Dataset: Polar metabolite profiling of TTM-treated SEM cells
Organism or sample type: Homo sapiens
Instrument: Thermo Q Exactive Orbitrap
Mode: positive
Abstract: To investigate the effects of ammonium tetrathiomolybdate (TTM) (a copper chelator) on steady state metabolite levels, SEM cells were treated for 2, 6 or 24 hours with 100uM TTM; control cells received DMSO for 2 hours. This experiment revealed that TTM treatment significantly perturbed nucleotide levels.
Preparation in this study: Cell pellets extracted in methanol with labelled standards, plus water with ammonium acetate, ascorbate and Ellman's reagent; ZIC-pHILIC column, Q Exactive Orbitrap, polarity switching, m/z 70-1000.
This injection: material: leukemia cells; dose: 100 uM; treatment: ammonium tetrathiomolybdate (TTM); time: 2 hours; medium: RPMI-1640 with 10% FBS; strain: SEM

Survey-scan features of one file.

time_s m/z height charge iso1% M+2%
91 780.590 4.6e5 - - -
91 473.266 4.1e5 - - -
91 443.306 3.9e5 - - -
91 87.622 3.9e5 - - -
91 786.677 3.4e5 - - -
91 277.201 2.6e5 - - -
91 312.327 2.5e5 - - -
92 692.559 8.0e5 - - -
92 702.569 6.4e5 - - -
92 343.155 5.8e5 - - -
92 502.042 5.1e5 - - -
92 78.173 4.5e5 - - -
92 429.290 4.3e5 - - -
92 243.183 3.9e5 - - -
92 411.286 3.6e5 - - -
92 470.070 3.5e5 - - -
92 864.636 3.1e5 - - -
92 78.285 2.4e5 - - -
92 408.369 2.2e5 - - -
93 819.643 6.6e5 - - -
93 689.560 5.6e5 - - -
93 466.176 4.6e5 - - -
93 676.550 4.5e5 - - -
93 841.652 4.2e5 - - -
93 125.000 3.3e5 - - -
93 197.118 3.0e5 - - -
93 820.586 3.0e5 1 70 -
93 358.369 2.7e5 - - -
93 692.524 2.3e5 - - -
94 253.180 8.3e5 - - -
94 153.091 4.5e5 - - -
94 787.667 4.0e5 - - -
94 449.150 2.9e5 - - -
94 278.248 2.3e5 - - -
94 353.233 2.2e5 - - -
96 118.065 9.8e5 - - -
96 541.119 9.8e5 - - -
96 814.688 9.1e5 - - -
96 702.541 8.8e5 - - -
96 352.161 5.2e5 - - -
96 721.592 5.1e5 - - -
96 105.034 4.7e5 - - -
96 369.239 4.6e5 - - -
96 446.994 3.5e5 - - -
96 415.274 3.4e5 - - -
96 717.592 3.4e5 - - -
96 393.188 2.7e5 - - -
96 530.289 2.7e5 - - -
96 164.079 2.2e5 - - -
96 380.192 2.0e5 - - -
97 373.176 6.8e5 - - -
97 281.140 3.7e5 - - -
97 207.175 2.4e5 - - -
97 284.186 2.4e5 - - -
97 380.338 2.4e5 - - -
97 193.159 2.0e5 - - -
97 477.381 1.8e5 - - -
98 482.325 3.5e5 - - -
98 293.196 3.4e5 - - -
98 384.296 3.1e5 - - -
98 843.668 3.1e5 - - -
98 213.149 2.4e5 - - -
98 368.265 2.2e5 - - -
98 260.165 2.2e5 - - -
99 195.102 7.3e5 - - -
99 239.128 6.3e5 - - -
99 445.247 4.9e5 - - -
99 253.144 4.4e5 - - -
99 502.294 4.2e5 - - -
99 815.695 4.0e5 - - -
99 125.096 3.5e5 - - -
99 401.208 3.3e5 - - -
99 544.341 2.8e5 - - -
99 542.122 2.8e5 - - -
99 269.212 2.8e5 - - -
99 776.612 2.7e5 - - -
99 179.107 2.7e5 - - -
99 972.736 2.4e5 - - -
99 415.212 2.2e5 - - -
99 167.107 2.1e5 - - -
99 326.254 2.1e5 - - -
99 781.594 2.0e5 - - -
99 235.170 1.8e5 - - -
99 424.028 1.6e5 - - -
100 755.578 8.3e5 - - -
100 267.159 7.5e5 - - -
100 237.149 6.0e5 - - -
100 191.165 4.6e5 - - -
100 286.202 3.2e5 - - -
100 316.212 3.1e5 - - -
100 181.086 2.8e5 - - -
100 255.160 2.6e5 - - -
100 733.620 2.5e5 - - -
100 272.186 2.3e5 - - -
100 782.606 2.2e5 - - -
100 183.138 2.1e5 - - -
100 283.154 1.9e5 - - -
100 291.253 1.9e5 - - -
100 254.176 1.9e5 - - -
100 407.001 1.7e5 - - -
100 322.296 1.6e5 - - -
100 192.139 1.6e5 - - -
101 309.228 9.4e5 - - -
101 205.159 5.6e5 - - -
101 356.244 5.1e5 - - -
101 181.123 4.8e5 - - -
101 388.213 4.7e5 - - -
101 448.365 4.1e5 - - -
101 847.673 4.0e5 - - -
101 428.276 3.9e5 - - -
101 484.068 3.7e5 - - -
101 132.102 2.9e5 - - -
101 207.160 2.6e5 - - -
101 758.600 2.4e5 - - -
101 480.310 2.4e5 - - -
101 273.254 2.2e5 - - -
101 346.223 2.0e5 - - -
101 501.116 1.7e5 - - -
103 648.630 4.1e5 - - -
103 327.228 3.8e5 - - -
103 268.191 2.7e5 - - -
103 314.233 2.6e5 - - -
103 209.154 2.6e5 - - -
103 330.228 2.6e5 - - -
103 211.097 2.0e5 - - -
103 249.149 1.8e5 - - -
104 285.170 4.7e5 - - -
104 568.341 2.3e5 - - -
104 228.160 2.1e5 - - -
104 318.191 2.0e5 - - -
105 343.223 3.7e5 - - -
105 123.081 3.1e5 - - -
105 239.165 2.9e5 - - -
105 163.133 2.7e5 - - -
105 185.165 2.3e5 - - -
105 279.181 2.0e5 - - -
105 169.086 1.8e5 - - -
105 223.170 1.6e5 - - -
105 217.108 1.4e5 - - -
106 266.176 7.2e5 - - -
106 356.015 1.9e5 - - -
107 476.308 2.8e5 - - -
109 211.181 4.0e5 - - -
109 432.281 3.4e5 - - -
109 168.139 2.6e5 - - -
109 114.037 1.8e5 - - -
109 190.050 1.7e5 - - -
111 252.189 1.7e5 - - -
111 90.066 1.5e5 - - -
112 302.244 3.5e5 - - -
112 337.104 1.9e5 - - -
112 183.102 1.4e5 - - -
113 229.200 3.7e5 - - -
113 207.125 2.6e5 - - -
113 473.085 1.6e5 - - -
113 254.176 1.5e5 - - -
113 224.165 1.4e5 - - -
113 570.459 1.4e5 - - -
114 388.255 4.2e5 - - -
114 208.170 2.0e5 - - -
114 198.186 1.4e5 - - -
115 286.249 2.9e5 - - -
115 400.245 1.6e5 - - -
115 973.739 1.5e5 - - -
116 313.176 1.7e5 - - -
116 242.175 1.5e5 - - -
116 230.248 1.2e5 - - -
116 749.623 1.2e5 - - -
116 78.286 1.1e5 - - -
116 359.219 1.0e5 - - -
118 371.328 1.2e5 - - -
119 244.191 7.6e5 - - -
119 343.296 5.4e5 - - -
119 378.988 2.2e5 - - -
119 512.417 1.4e5 - - -
120 136.022 1.2e5 - - -
121 309.127 3.3e5 - - -
121 278.248 1.9e5 - - -
121 289.249 1.8e5 - - -
121 408.369 1.7e5 - - -
121 207.150 1.3e5 - - -
121 294.228 1.2e5 - - -
122 284.197 2.5e5 - - -
122 250.063 2.2e5 - - -
122 205.087 1.3e5 - - -
122 117.091 1.2e5 - - -
122 282.280 1.2e5 - - -
122 415.212 1.1e5 - - -
122 220.134 1.1e5 - - -
123 225.160 1.6e5 - - -
123 706.683 1.5e5 - - -
123 344.300 1.4e5 - - -
123 887.566 1.4e5 - - -
123 214.181 1.2e5 - - -
123 236.165 9.5e4 - - -
124 431.385 1.8e5 - - -
124 708.513 1.7e5 - - -
124 285.181 1.5e5 - - -
124 395.996 1.3e5 - - -
124 403.306 1.3e5 - - -
124 800.654 1.2e5 - - -
124 707.597 8.4e4 - - -
126 344.228 5.0e5 - - -
126 290.270 2.7e5 - - -
126 269.186 2.4e5 - - -
126 193.002 1.8e5 - - -
126 181.170 1.5e5 - - -
126 91.054 1.3e5 - - -
126 255.160 1.1e5 - - -
126 214.144 1.1e5 - - -
126 664.460 1.1e5 - - -
127 300.202 4.5e5 - - -
127 596.574 1.3e5 - - -
127 496.422 1.0e5 - - -
127 230.176 1.0e5 - - -
128 330.125 2.1e5 - - -
128 236.048 1.6e5 - - -
128 166.123 1.5e5 - - -
128 212.129 1.4e5 - - -
128 154.123 1.3e5 - - -
128 210.101 1.2e5 - - -
128 684.204 1.2e5 - - -
129 251.176 3.4e5 - - -
129 135.102 2.9e5 - - -
129 193.144 2.7e5 - - -
129 212.165 2.2e5 - - -
129 427.097 1.9e5 - - -
129 266.223 1.8e5 - - -
129 129.103 1.5e5 - - -
129 194.085 1.4e5 - - -
129 226.160 1.3e5 - - -
129 354.286 1.3e5 - - -
129 485.150 1.3e5 - - -
129 864.578 1.1e5 - - -
129 802.670 1.1e5 - - -
130 313.144 2.2e5 - - -
130 591.405 2.2e5 - - -
130 814.560 1.1e5 - - -
130 774.543 1.1e5 - - -
130 305.269 8.8e4 - - -
131 310.249 4.0e5 - - -
131 283.176 3.4e5 - - -
131 224.029 1.5e5 - - -
131 270.218 1.1e5 - - -
131 165.114 1.0e5 - - -
133 703.551 2.2e5 - - -
133 503.107 2.2e5 - - -
133 91.054 2.0e5 - - -
133 843.669 1.4e5 - - -
134 445.053 4.5e5 - - -
134 222.032 4.4e5 - - -
134 302.197 3.9e5 - - -
134 237.160 1.2e5 - - -
134 284.207 1.1e5 - - -
135 326.244 1.4e5 - - -
136 256.176 3.5e5 - - -
136 365.010 1.3e5 - - -
137 533.352 1.2e5 - - -
137 156.102 1.1e5 - - -
138 369.352 1.8e5 - - -
138 414.007 1.3e5 - - -
139 198.149 2.4e5 - - -
139 287.233 1.2e5 - - -
139 131.163 1.0e5 - - -
141 154.050 6.9e5 - - -
141 267.171 1.6e5 - - -
141 180.102 1.5e5 - - -
141 388.395 1.4e5 - - -
141 443.042 1.2e5 - - -
141 658.082 1.2e5 - - -
141 252.160 1.2e5 - - -
141 105.034 9.6e4 - - -
142 240.181 3.4e5 - - -
142 174.149 2.6e5 - - -
142 144.983 2.6e5 - - -
142 468.976 2.2e5 - - -
142 212.150 2.2e5 - - -
142 446.994 1.8e5 - - -
142 177.113 1.8e5 - - -
142 202.054 1.7e5 - - -
142 152.107 1.4e5 - - -
142 240.143 1.2e5 - - -
142 165.114 1.1e5 - - -
142 462.968 1.1e5 - - -
142 501.116 1.0e5 - - -
142 192.175 9.8e4 - - -
142 395.293 9.6e4 - - -
143 336.065 2.6e5 - - -
143 214.181 1.4e5 - - -
143 476.007 1.2e5 - - -
143 200.165 1.0e5 - - -
144 146.981 1.2e5 - - -
144 337.105 1.1e5 - - -
144 181.086 8.6e4 - - -
145 124.076 3.1e5 - - -
145 101.071 1.2e5 - - -
146 182.082 5.2e5 - - -
146 437.049 1.1e5 - - -
146 449.338 9.8e4 - - -
148 182.045 3.6e5 - - -
148 169.134 2.2e5 - - -
148 301.119 1.9e5 - - -
148 378.988 1.6e5 - - -
148 175.123 1.5e5 - - -
148 252.189 1.4e5 - - -
148 181.027 1.2e5 - - -
148 137.060 1.0e5 - - -
149 265.083 1.6e5 - - -
150 211.145 1.3e5 - - -
151 208.017 2.0e5 - - -
151 199.080 1.5e5 - - -
151 326.254 1.2e5 - - -
151 183.150 1.1e5 - - -
151 198.186 1.1e5 - - -
151 181.171 1.0e5 - - -
152 140.035 9.7e5 - - -
152 431.038 4.4e5 1 27 -
152 568.993 3.3e5 - - -
152 357.089 2.8e5 - - -
152 287.140 1.4e5 - - -
152 195.114 1.2e5 - - -
152 452.396 1.1e5 - - -
152 165.103 9.3e4 - - -
152 172.097 9.0e4 - - -
153 366.076 6.1e5 - - -
153 168.124 4.0e5 - - -
153 148.087 3.6e5 - - -
153 294.055 3.5e5 - - -
153 489.091 3.4e5 - - -
153 518.126 1.7e5 - - -
153 250.064 1.6e5 - - -
153 136.040 1.4e5 - - -
153 142.087 1.4e5 - - -
153 356.015 1.1e5 - - -
153 365.208 9.7e4 - - -
155 110.060 4.8e5 - - -
155 89.060 2.5e5 - - -
155 196.155 1.5e5 - - -
155 212.129 9.8e4 - - -
156 130.087 2.6e5 - - -
156 193.061 1.4e5 - - -
156 131.118 1.0e5 - - -
157 207.150 1.0e5 - - -
158 273.124 1.5e5 - - -
158 225.160 1.4e5 - - -
158 136.062 1.3e5 - - -
158 236.048 1.3e5 - - -
158 436.343 1.3e5 - - -
158 314.182 1.1e5 - - -
159 268.961 3.2e5 - - -
159 362.370 2.7e5 - - -
159 332.316 2.3e5 - - -
159 158.101 1.4e5 - - -
159 175.051 1.1e5 - - -
159 243.038 1.1e5 - - -
160 334.339 9.9e5 - - -
160 151.087 6.1e5 - - -
160 177.066 5.8e5 - - -
160 298.098 3.0e5 - - -
160 157.050 1.7e5 - - -
160 304.282 1.5e5 - - -
160 526.433 1.3e5 - - -
160 146.981 1.0e5 - - -
162 349.111 2.5e5 - - -
162 89.108 2.2e5 - - -
162 198.113 1.4e5 - - -
162 98.097 1.3e5 - - -
162 227.140 1.1e5 - - -
162 305.269 8.9e4 - - -
163 144.175 2.3e5 - - -
163 266.223 1.1e5 - - -
163 120.045 1.0e5 - - -
164 96.045 6.2e5 - - -
164 91.055 3.1e5 - - -
164 86.060 1.1e5 - - -
165 157.061 6.0e5 - - -
165 208.155 1.9e5 - - -
165 183.150 1.0e5 - - -
165 570.459 9.9e4 - - -
166 182.093 5.4e5 - - -
166 164.082 2.3e5 - - -
166 154.045 2.2e5 - - -
166 247.167 1.5e5 - - -
167 108.069 8.4e5 - - -
167 155.073 3.0e5 - - -
167 124.063 2.4e5 - - -
167 197.129 2.3e5 - - -
167 133.086 1.9e5 - - -
167 235.119 1.7e5 - - -
167 325.069 1.6e5 - - -
167 190.050 1.5e5 - - -
167 326.245 1.2e5 - - -
167 680.482 1.1e5 - - -
167 168.102 1.1e5 - - -
167 233.093 1.0e5 - - -
167 287.234 1.0e5 - - -
167 321.108 9.9e4 - - -
168 178.098 8.5e5 - - -
168 270.149 6.3e5 - - -
168 196.061 4.5e5 - - -
